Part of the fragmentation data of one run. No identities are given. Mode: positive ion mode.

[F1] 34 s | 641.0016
LARGE: 602.0215,640.9984 | MEDIUM: 226.9727,268.9871,311.0141,331.1016,394.9728,406.9983,462.8529,502.0189,522.3807,603.0186,622.0482 | SMALL: 120.0817,204.9688,247.9310,369.4027,582.0256

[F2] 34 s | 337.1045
LARGE: 337.1045 | MEDIUM: 156.0188 | SMALL: 85.0102,154.9230,174.0057,174.9058,181.0599,187.0241,211.0825,225.9168,237.1295,252.1436,261.1110,281.2625,291.8317,311.3623,313.8787,320.1530

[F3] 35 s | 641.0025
LARGE: 602.0197,641.0031 | MEDIUM: 582.0147 | SMALL: 186.0810,204.0838,269.9659,278.9518,288.9935,291.0375,302.2509,455.9896,537.8066,540.0023,579.6193,582.3030,585.0020,603.0264,622.0279

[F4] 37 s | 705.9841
LARGE: 644.0112,705.9815 | MEDIUM: 582.0264,602.0175,645.0101 | SMALL: 84.0290,84.9606,142.9995,164.9503,538.2692,589.9620,604.0513,613.3901,616.9217,621.8099,622.0297,646.0602,657.9562

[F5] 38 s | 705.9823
LARGE: 644.0110,705.9794 | MEDIUM: 602.0244,645.0110 | SMALL: 84.9583,185.9380,270.0105,337.1064,368.0290,398.0052,488.4379,500.1735,541.0152,582.0132,603.0274,622.0347,625.9821,643.9016

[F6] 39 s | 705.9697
LARGE: 644.0097,705.9801 | MEDIUM: 84.9102,602.0212,644.9988,645.0474 | SMALL: 149.0959,306.0591,325.3632,425.8004,455.9971,467.1501,477.9920,629.7134,637.9815,641.0130,646.0117,677.9915

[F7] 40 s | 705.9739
LARGE: 644.0112,645.0208 | MEDIUM: 582.0115,602.0260 | SMALL: 88.0743,191.9567,310.9474,346.4039,393.9708,475.9768,509.9458,512.5836,520.0081,622.0234,622.0562,634.9219,643.9376,678.9919

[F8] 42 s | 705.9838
LARGE: 644.0132,705.9872 | MEDIUM: 88.1138,582.0148,602.0204,622.0350,645.0120 | SMALL: 181.0330,201.0535,263.0779,393.9461,393.9756,604.0453,643.9278,646.0140,658.0564,685.9775,698.9841

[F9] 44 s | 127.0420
LARGE: 84.9599,127.0381 | SMALL: 96.0793,102.9671,110.0097,125.0190

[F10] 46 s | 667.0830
LARGE: 622.0256 | MEDIUM: 477.9855,621.9701,641.0032 | SMALL: 268.9411,292.1004,311.9539,331.9522,391.9790,392.9784,413.9848,531.6660,540.0096,558.0128,574.0132,589.9946,623.0320,624.0250

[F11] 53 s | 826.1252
LARGE: 205.1003,622.0303,623.0379 | MEDIUM: 146.0622,188.0639,518.2316,540.0124,644.0056 | SMALL: 165.9485,207.1096,284.0909,286.9464,466.0152,593.0484,602.0117,621.9433,624.0349,740.9302

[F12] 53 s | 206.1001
LARGE: 146.0600,188.0702 | MEDIUM: 118.0652,144.0794,189.0739 | SMALL: 84.9586,115.0592,117.0330,117.0553,130.0649,132.0804,133.0818,142.0654,143.0754,146.0985,159.0873,170.0542,189.0192

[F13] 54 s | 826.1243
LARGE: 622.0226 | MEDIUM: 188.0688,205.0973,477.9943,623.0347 | SMALL: 102.9007,159.0931,220.9742,359.9800,383.0727,540.0013,558.0222,562.0322,622.9812,624.0231,644.0206,685.4443,749.6476

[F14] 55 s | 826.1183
LARGE: 622.0300 | MEDIUM: 188.0692,205.0977,623.0325 | SMALL: 144.0843,145.0775,146.0613,188.0412,189.0710,203.0503,372.9489,411.9677,461.0624,540.0042,558.0148,621.9500,622.9771,624.0251

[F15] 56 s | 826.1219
LARGE: 205.0955,622.0295 | MEDIUM: 188.0706,623.0297 | SMALL: 146.0583,189.0750,203.0508,206.1006,208.0532,245.9351,391.9728,455.9965,480.5100,539.9998,621.9080,644.0277,646.0043,745.7270

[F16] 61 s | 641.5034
LARGE: 455.9926,479.9905,542.0115,602.0223,603.0233 | MEDIUM: 149.0635,247.9310,267.9185,288.9846,329.9540,371.9697,373.9639,393.9665,398.9656,522.0005,524.0245,562.0079,637.9776

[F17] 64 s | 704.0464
LARGE: 644.0139 | MEDIUM: 602.0227,603.0333,622.0321,685.9754 | SMALL: 186.9683,309.9518,456.0063,476.8715,540.0099,562.0125,582.0177,613.7393,641.0335,645.0165,677.9807,686.9952,687.9817

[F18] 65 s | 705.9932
LARGE: 602.0229,644.0120,705.9875 | MEDIUM: 582.0122,622.0236,645.0223 | SMALL: 138.0612,191.9177,247.9346,254.9590,378.9112,393.9758,448.8584,520.0257,558.9240,583.0290,685.9797,688.9525

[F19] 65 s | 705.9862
LARGE: 644.0164,705.9831 | MEDIUM: 601.9568,602.0211,637.9698 | SMALL: 351.9772,353.9537,402.2145,417.0305,477.2530,485.7966,540.0197,582.0223,621.9965,640.9957,643.9464,645.0122,685.9811

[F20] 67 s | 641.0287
LARGE: 393.9679,518.0001,602.0254,603.0195 | MEDIUM: 247.9272,250.9169,291.9358,299.0019,311.9447,392.0912,469.5583,533.9868,562.0115,582.0035,601.9713,603.0668,617.9637,637.9641

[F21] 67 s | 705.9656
LARGE: 602.0134,644.0127 | MEDIUM: 645.0131 | SMALL: 125.9861,252.9394,264.9370,336.9767,351.7594,393.9688,455.9837,461.8964,518.0183,581.9958,603.0312,622.0304,660.0110,679.0067,686.9998

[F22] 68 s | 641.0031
LARGE: 602.0264,641.0056 | MEDIUM: 603.0257 | SMALL: 144.0722,210.9194,245.9368,338.0443,416.0150,455.9853,518.0193,519.9944,538.0164,540.0042,542.0137,562.0135,582.0163,617.9695,638.0035

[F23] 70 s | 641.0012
LARGE: 602.0225,641.0040 | SMALL: 274.9467,306.2094,312.9511,373.9646,393.9703,454.0168,455.9961,497.9910,518.0036,539.9997,562.0068,582.0174,601.9294,603.0216,617.9586,637.9612

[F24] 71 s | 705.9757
LARGE: 644.0115,705.9781 | MEDIUM: 645.0092 | SMALL: 83.0209,84.9605,266.9480,288.9341,417.0541,440.9324,549.8439,556.7787,581.9947,602.0213,603.0149,640.8309,640.9770,647.8252,685.9816

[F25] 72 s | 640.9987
LARGE: 602.0228,641.0076 | MEDIUM: 269.9344,311.9541,373.9588,393.9731,473.0888,518.0023,540.0119,542.0079,582.0292,603.0317,619.9531,637.9733 | SMALL: 174.9492,185.9503,212.9135,273.0734

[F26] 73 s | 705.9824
LARGE: 644.0148,705.9830 | MEDIUM: 602.0229,603.0266,645.0126 | SMALL: 84.9591,222.9849,249.0093,477.9929,511.9845,519.9954,536.9481,582.0189,608.7726,631.0562,643.9251,646.0179,678.9724

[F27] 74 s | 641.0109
LARGE: 602.0253,641.0062 | SMALL: 215.0054,308.9922,329.0627,335.0479,349.0010,455.9831,502.0085,517.9913,531.9714,540.0034,541.0191,562.0033,582.0339,597.9628,604.0139,637.9850

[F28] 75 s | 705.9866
LARGE: 644.0136 | MEDIUM: 602.0275,645.0080 | SMALL: 205.0341,232.9263,246.9218,283.7293,290.9315,518.0093,520.9466,540.0111,582.0158,590.9745,622.0286,641.4939,646.0264,685.9894,703.9907

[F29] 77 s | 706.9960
LARGE: 644.0102,645.0184 | MEDIUM: 602.0193,643.9216,677.9922 | SMALL: 84.9584,371.9709,493.4775,528.8826,538.0107,582.0101,602.7434,603.0183,616.3831,622.0327,641.0072,645.9918,685.9791

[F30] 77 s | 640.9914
LARGE: 602.0264 | MEDIUM: 212.9124,240.0715,331.9636,348.7522,353.9542,459.9838,520.0015,521.9788,562.0118,601.9763 | SMALL: 307.9602,313.9524,352.9474,402.4840,532.9063,541.9905,597.9683

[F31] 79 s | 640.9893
LARGE: 602.0258 | MEDIUM: 184.9492,204.9785,224.9848,271.9246,297.9978,373.9614,427.0992,429.3171,455.9983,497.9992,517.9997,521.9597,541.9900,582.0154,603.0280,604.0731,637.9642

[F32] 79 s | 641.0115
LARGE: 602.0264,641.0059 | MEDIUM: 603.0276 | SMALL: 245.9367,290.2033,290.9264,309.2954,391.9802,456.9864,460.9926,481.9870,503.9924,518.0120,520.0157,562.0060,582.0261,597.9736,637.9676

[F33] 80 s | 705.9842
LARGE: 602.0192,644.0067,705.9798 | MEDIUM: 645.0134 | SMALL: 128.0079,206.9331,383.8943,455.9858,459.1146,481.3571,508.9785,539.9453,563.0269,581.8621,582.0182,591.9886,622.0455,678.5670

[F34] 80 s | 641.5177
LARGE: 602.0236 | MEDIUM: 204.9768,250.9866,284.9069,292.9272,454.2162,456.0002,477.9848,482.7061,517.9991,540.0038,542.0109,562.0097,582.0094,603.0208,604.7635,617.9809,621.9760

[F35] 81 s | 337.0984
LARGE: 130.0642,132.1010,176.9396,261.0185,261.0782,275.8397,278.0846,311.9682,313.2106,316.9391

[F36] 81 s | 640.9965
LARGE: 602.0201,641.0048 | MEDIUM: 622.0314 | SMALL: 208.9347,245.9403,274.9381,306.0464,325.9642,477.9883,480.9661,517.9896,538.0203,540.0076,562.0097,582.0219,603.0228,604.4534,617.9774

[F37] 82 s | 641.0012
LARGE: 602.0223,641.0016 | MEDIUM: 582.0142,603.0305 | SMALL: 168.9418,170.9724,248.9807,275.9569,290.9289,399.0913,435.9832,497.8857,521.9951,542.0236,562.6013,591.2481,622.0270,638.9580

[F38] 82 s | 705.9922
LARGE: 644.0121,705.9879 | MEDIUM: 645.0253 | SMALL: 204.9749,360.9654,451.9332,455.9820,460.9771,518.0007,540.0342,552.5801,562.0058,602.0181,622.0288,630.9088,649.9948,689.0624,697.9918

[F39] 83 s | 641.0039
LARGE: 602.0224,641.0071 | MEDIUM: 518.0070 | SMALL: 146.0036,180.9994,296.9455,409.1583,510.9555,517.8625,519.0107,542.0100,542.2336,562.0165,582.0197,601.9335,608.3796,622.0264,628.0295

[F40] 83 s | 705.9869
LARGE: 644.0086,705.9811 | MEDIUM: 602.0165,622.0192,645.0125 | SMALL: 88.1095,246.9214,296.9139,351.9742,431.9194,434.8530,451.8714,465.9077,577.4001,582.0151,641.0152,678.9801,687.0143

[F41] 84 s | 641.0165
LARGE: 602.0223,637.9787 | MEDIUM: 291.9356,339.9948,354.0636,367.9373,436.9944,445.9636,475.9980,518.0085,538.0058,541.9854,544.3292,601.8760,603.0261,609.2855,622.0191,639.3180

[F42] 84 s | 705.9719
LARGE: 644.0123,705.9795 | MEDIUM: 602.0237,645.0071 | SMALL: 167.0151,296.9144,346.0775,400.1579,415.3185,458.9168,539.9973,553.0104,582.0178,604.0029,622.0358,640.9782,646.0050,659.9993

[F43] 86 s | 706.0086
LARGE: 602.0238,622.0302,644.0110 | MEDIUM: 601.9729,603.0419,643.9411,645.0384,685.9640 | SMALL: 231.0263,372.9850,393.9794,495.9601,575.4669,591.9734,643.7167,644.9918,646.0180,657.9627

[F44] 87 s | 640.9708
LARGE: 602.0237 | MEDIUM: 212.9218,287.9322,288.9335,311.9429,350.0144,354.9644,403.0667,517.9979,562.0085,582.0179,622.0253,638.9666 | SMALL: 415.9810,465.9324,466.1216,470.7831,519.6126

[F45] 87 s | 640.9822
LARGE: 602.0312 | MEDIUM: 103.9884,268.9254,289.9449,307.9973,327.9963,394.9472,428.7899,437.9580,455.9823,482.0732,518.0043,554.5935,559.1863,562.0082,582.0176,603.0228,637.9796

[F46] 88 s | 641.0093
LARGE: 602.0190,641.0024 | MEDIUM: 314.9490,348.0065,393.9668,518.0142,521.9962,562.0217,582.0138,619.9625,622.0108 | SMALL: 209.9696,318.9901,331.9553,373.9726,540.0109,594.1440,601.9227

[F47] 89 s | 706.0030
LARGE: 644.0115 | MEDIUM: 602.0229,645.0118 | SMALL: 83.0202,350.4310,354.9052,394.1621,518.0314,549.9716,562.0148,567.0955,582.0211,603.0106,622.0346,642.5084,643.9093,646.0239,686.6870

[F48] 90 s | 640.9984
LARGE: 602.0249,641.0011 | MEDIUM: 308.9904,371.9667,603.0319 | SMALL: 166.0073,249.9417,288.9069,388.4598,391.9807,432.9898,518.0005,547.9534,559.6008,562.0056,601.9274,617.9899,637.7974

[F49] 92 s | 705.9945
LARGE: 644.0075,705.9840 | MEDIUM: 602.0225,622.0268,645.0171 | SMALL: 212.9125,247.9322,250.9090,273.1492,312.0338,394.0070,582.0143,618.2874,640.9988,641.9835,643.8922,657.9803,677.9735

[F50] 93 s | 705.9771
LARGE: 644.0117,705.9833 | MEDIUM: 602.0300,622.0351,645.0247 | SMALL: 249.9863,298.0793,416.9780,438.9144,482.7740,490.5699,491.9235,526.8521,559.9571,623.0306,638.0535,644.9128,666.2689

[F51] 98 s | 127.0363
LARGE: 84.9600,127.0386 | MEDIUM: 102.9714,109.0372 | SMALL: 80.0484,85.9631,99.0797,103.9744,120.9786,121.9763

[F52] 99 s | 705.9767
LARGE: 644.0096,705.9810 | MEDIUM: 602.0173,645.0140 | SMALL: 87.0413,230.9258,320.0005,401.0120,421.2975,508.3219,582.0261,622.0300,645.9832,646.0282,656.4933,666.9498,678.0018,685.9624

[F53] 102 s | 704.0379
LARGE: 644.0077 | MEDIUM: 582.0182,602.0211,603.0273,645.0159 | SMALL: 126.0562,219.1426,225.9977,240.9318,287.9538,349.0059,455.9930,474.9039,601.8757,602.9545,677.9958,684.0377,701.7111

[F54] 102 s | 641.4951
LARGE: 602.0171 | MEDIUM: 254.9272,311.9496,566.9191,582.0128,603.0294,637.9753 | SMALL: 227.9116,315.9295,332.9562,432.9684,455.9755,502.2295,517.9995,540.0094,562.0147,562.9937,639.9761

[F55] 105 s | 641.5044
LARGE: 602.0269,641.5111 | MEDIUM: 229.9737,331.9563,340.9715,351.9699,387.0130,401.7988,436.0210,442.4517,515.5525,540.0073,542.9407,561.9874,580.9294,582.0024,601.9767,603.0245

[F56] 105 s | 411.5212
LARGE: 312.1944,409.2463 | MEDIUM: 215.1418 | SMALL: 98.0622,101.0676,173.0463,175.0643,183.0233,191.0170,211.0620,212.9269,235.0935,274.9203,305.0456,313.1972,317.9738,344.1833,359.2411

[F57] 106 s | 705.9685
LARGE: 644.0131 | MEDIUM: 581.9984,602.0178,622.0267,643.9475,645.0153 | SMALL: 82.9463,259.8977,269.9403,393.3733,406.8317,443.7691,476.9678,597.9503,603.0134,642.0203,657.4036,671.2031

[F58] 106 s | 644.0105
LARGE: 644.0094 | MEDIUM: 641.0037 | SMALL: 248.9942,291.9490,522.0026,540.0125,562.0153,582.0168,583.0182,602.0239,603.0189,621.9138,622.0377,630.9963,637.9874,639.8249,641.5015,642.0037

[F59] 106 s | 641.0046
LARGE: 602.0250,641.0044 | MEDIUM: 562.0100,582.0055,603.0234 | SMALL: 187.9509,191.9605,288.9353,291.9338,373.9628,393.9719,518.0207,521.9923,544.0267,595.9611,601.5643,604.0426,638.9672

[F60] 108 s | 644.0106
LARGE: 644.0100 | MEDIUM: 602.0255,641.0078 | SMALL: 133.0528,280.1196,289.9417,310.9470,350.9586,351.9648,540.0701,541.0273,601.9708,603.0251,617.9567,622.0210,639.9614,641.5040,642.0082

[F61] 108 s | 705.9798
LARGE: 644.0172,705.9764 | MEDIUM: 541.9972,602.0240,622.0444 | SMALL: 84.9581,88.1093,168.0385,177.0540,178.0112,234.0856,414.9710,518.0005,527.5916,582.0116,584.6838,640.9948,677.9693

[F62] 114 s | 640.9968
LARGE: 602.0235,641.0013 | MEDIUM: 603.0251 | SMALL: 185.9491,201.0172,246.9257,247.9273,330.9436,373.0311,423.3116,498.0107,517.9955,522.0034,540.0067,582.0150,604.0325,622.0292,629.3459

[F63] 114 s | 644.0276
LARGE: 602.0199,641.0105,641.5063 | MEDIUM: 249.9032,274.9308,373.9685,499.9872,518.0068,540.0131,561.9954,582.0267,603.0297,642.0220 | SMALL: 245.9793,265.9460,435.9693,437.9690,553.4252

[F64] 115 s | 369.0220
LARGE: 76.9697,145.0227,225.9311,229.9280,245.9396,297.9946,303.1850,305.0472,313.9433,325.0013,328.7308,329.7092,348.0077,349.0051,358.0107,358.2202,359.2402,359.9948

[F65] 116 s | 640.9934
LARGE: 602.0242,641.0026 | SMALL: 209.9722,228.9223,245.9337,311.9491,400.0740,456.0010,518.0054,521.9929,542.0179,562.0115,582.0225,601.9619,602.0923,603.0248,622.0242,638.7787

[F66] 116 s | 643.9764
LARGE: 602.0267,641.0029 | MEDIUM: 246.9267,249.9071,309.0153,517.9986,521.9816,582.0118,637.9761,641.4232,641.5031,642.0057 | SMALL: 162.9739,537.9803,562.0143,577.9697,617.9720,640.9230

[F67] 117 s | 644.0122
LARGE: 644.0133 | MEDIUM: 602.0213,641.0050 | SMALL: 247.9342,250.9360,288.9358,352.9301,417.1677,420.8859,455.9858,490.9759,603.0184,604.0351,617.9788,622.0318,637.9589,641.5067,641.9958

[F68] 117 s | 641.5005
LARGE: 582.0105,602.0229,641.5074 | MEDIUM: 212.9155,242.9245,247.9335,267.9055,288.9918,371.9760,455.9917,538.0148,539.9891,562.0020,589.8575,601.9644,603.0177,620.1554,637.9651

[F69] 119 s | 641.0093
LARGE: 602.0170,641.0026 | MEDIUM: 455.9833 | SMALL: 274.9289,327.0530,352.9396,371.9690,393.9691,433.1490,499.9991,503.1818,562.0213,598.0144,601.9486,603.0284,622.0239,623.0178,637.9775

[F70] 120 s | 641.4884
LARGE: 602.0223 | MEDIUM: 265.9421,339.0105,351.9553,353.9583,357.9896,391.9645,393.9687,435.9813,460.9785,512.8647,519.0294,519.9982,522.0038,540.0080,542.0030,597.9497,603.0336

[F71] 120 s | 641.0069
LARGE: 602.0212,641.0056 | SMALL: 75.0452,138.0565,232.0780,248.9934,288.9932,314.0427,325.9672,477.9963,518.0117,538.0130,540.0027,542.0023,582.0104,603.0311,617.9764,622.0426

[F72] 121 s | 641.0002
LARGE: 602.0275,641.0092 | MEDIUM: 518.0094,603.0280 | SMALL: 164.9594,207.9485,274.9345,332.9377,435.9794,449.2604,459.9803,520.0004,540.0133,562.0052,582.0275,582.9816,597.9626,599.9669

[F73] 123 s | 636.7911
LARGE: 204.0880,602.0229 | MEDIUM: 81.0313,138.0582,168.0700,205.0873,328.0027,349.1638,455.9914,499.9905,521.9996,542.0131,543.0007,552.2742,562.0091,582.0170 | SMALL: 311.9477,404.1806

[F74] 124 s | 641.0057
LARGE: 602.0252,641.0033 | SMALL: 125.9922,139.0601,181.0921,205.0771,229.9227,247.9334,254.9232,307.9515,455.0197,459.1296,542.9761,562.0043,597.4922,603.0010,617.9612,638.7449

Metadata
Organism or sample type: Homo sapiens
MS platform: impact
Material: feces
Clinical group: healthy
Extract: ethanol-water (9:1)
Time: day 18
Method: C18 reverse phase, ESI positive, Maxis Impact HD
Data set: Malawi Legume Study
Repository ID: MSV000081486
